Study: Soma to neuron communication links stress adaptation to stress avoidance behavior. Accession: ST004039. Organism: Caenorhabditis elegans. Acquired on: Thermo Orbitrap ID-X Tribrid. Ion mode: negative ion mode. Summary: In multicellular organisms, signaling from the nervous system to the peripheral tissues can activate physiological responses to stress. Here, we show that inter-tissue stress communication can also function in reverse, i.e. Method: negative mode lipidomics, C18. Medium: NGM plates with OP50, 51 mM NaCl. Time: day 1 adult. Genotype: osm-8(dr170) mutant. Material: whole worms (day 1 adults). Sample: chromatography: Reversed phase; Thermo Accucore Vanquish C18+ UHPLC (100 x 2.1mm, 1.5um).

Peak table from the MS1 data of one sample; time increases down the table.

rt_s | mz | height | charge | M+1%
461 | 543.281 | 4.4e4 | - | -
461 | 605.318 | 4.4e4 | - | -
461 | 476.258 | 3.8e4 | - | -
461 | 557.296 | 3.7e4 | - | -
461 | 619.333 | 3.6e4 | - | -
461 | 307.140 | 3.4e4 | - | -
462 | 331.212 | 3.9e4 | - | -
462 | 253.181 | 3.8e4 | - | -
462 | 494.224 | 3.4e4 | - | -
464 | 755.486 | 1.4e5 | 1 | 43
464 | 764.486 | 1.0e5 | - | -
464 | 270.215 | 3.8e4 | - | -
466 | 758.533 | 1.5e5 | 1 | 47
466 | 767.486 | 1.4e5 | - | -
466 | 881.517 | 4.5e4 | - | -
467 | 510.219 | 4.4e4 | - | -
467 | 454.192 | 4.1e4 | - | -
469 | 790.502 | 2.1e5 | 1 | 50
469 | 875.504 | 9.3e4 | - | -
469 | 455.301 | 4.1e4 | - | -
469 | 438.198 | 3.6e4 | - | -
470 | 469.229 | 5.5e4 | - | -
470 | 740.546 | 4.6e4 | - | -
470 | 357.119 | 4.2e4 | - | -
470 | 470.187 | 3.7e4 | - | -
473 | 455.374 | 9.4e4 | - | -
475 | 850.559 | 1.0e5 | 1 | 51
475 | 770.504 | 4.4e4 | - | -
476 | 869.517 | 1.4e5 | 1 | 46
476 | 708.460 | 1.2e5 | - | -
476 | 786.528 | 1.2e5 | - | -
476 | 467.374 | 4.4e4 | - | -
478 | 737.463 | 1.6e5 | 1 | 42
478 | 1026.565 | 8.3e4 | 1 | 71
478 | 865.535 | 8.0e4 | - | -
478 | 573.328 | 5.0e4 | - | -
478 | 281.103 | 4.6e4 | - | -
479 | 781.501 | 8.3e4 | - | -
479 | 448.227 | 4.5e4 | - | -
479 | 474.242 | 3.8e4 | - | -
479 | 296.267 | 3.6e4 | - | -
479 | 513.343 | 3.5e4 | - | -
481 | 874.558 | 4.0e4 | - | -
481 | 559.348 | 4.0e4 | - | -
481 | 469.353 | 3.9e4 | - | -
481 | 483.332 | 3.8e4 | - | -
481 | 367.176 | 3.7e4 | - | -
481 | 416.022 | 3.7e4 | - | -
482 | 475.218 | 1.2e5 | - | -
482 | 866.537 | 6.7e4 | - | -
482 | 359.244 | 6.3e4 | - | -
482 | 573.291 | 6.1e4 | - | -
482 | 848.543 | 6.0e4 | - | -
482 | 559.276 | 5.8e4 | - | -
482 | 499.291 | 5.1e4 | - | -
482 | 838.515 | 5.0e4 | - | -
482 | 389.254 | 4.8e4 | - | -
482 | 281.176 | 4.3e4 | - | -
482 | 401.290 | 4.3e4 | - | -
482 | 520.284 | 4.0e4 | - | -
482 | 561.328 | 4.0e4 | - | -
482 | 479.213 | 3.9e4 | - | -
482 | 302.169 | 3.7e4 | - | -
482 | 409.332 | 3.7e4 | - | -
482 | 257.212 | 3.5e4 | - | -
484 | 507.478 | 8.9e4 | - | -
484 | 274.138 | 7.9e4 | - | -
484 | 549.255 | 5.7e4 | - | -
484 | 563.307 | 5.5e4 | - | -
484 | 388.205 | 5.4e4 | - | -
484 | 292.192 | 4.6e4 | - | -
484 | 427.342 | 4.4e4 | - | -
484 | 323.150 | 4.4e4 | - | -
484 | 353.306 | 4.2e4 | - | -
484 | 327.108 | 4.0e4 | - | -
484 | 288.117 | 4.0e4 | - | -
484 | 543.244 | 3.9e4 | - | -
484 | 402.221 | 3.8e4 | - | -
484 | 415.306 | 3.7e4 | - | -
484 | 513.270 | 3.6e4 | - | -
484 | 607.333 | 3.4e4 | - | -
485 | 794.497 | 2.1e5 | 1 | 43
485 | 883.533 | 5.2e4 | - | -
485 | 523.276 | 5.1e4 | - | -
485 | 476.258 | 4.5e4 | - | -
485 | 430.216 | 4.3e4 | - | -
485 | 253.181 | 4.3e4 | - | -
485 | 420.232 | 4.3e4 | - | -
485 | 478.237 | 4.2e4 | - | -
485 | 261.171 | 4.1e4 | - | -
485 | 446.211 | 4.1e4 | - | -
485 | 437.202 | 4.1e4 | - | -
485 | 411.202 | 4.0e4 | - | -
485 | 499.327 | 3.8e4 | - | -
485 | 309.134 | 3.5e4 | - | -
485 | 373.259 | 3.5e4 | - | -
487 | 906.546 | 1.8e5 | 1 | 56
487 | 439.379 | 1.4e5 | - | -
487 | 425.290 | 4.7e4 | - | -
487 | 827.518 | 4.5e4 | - | -
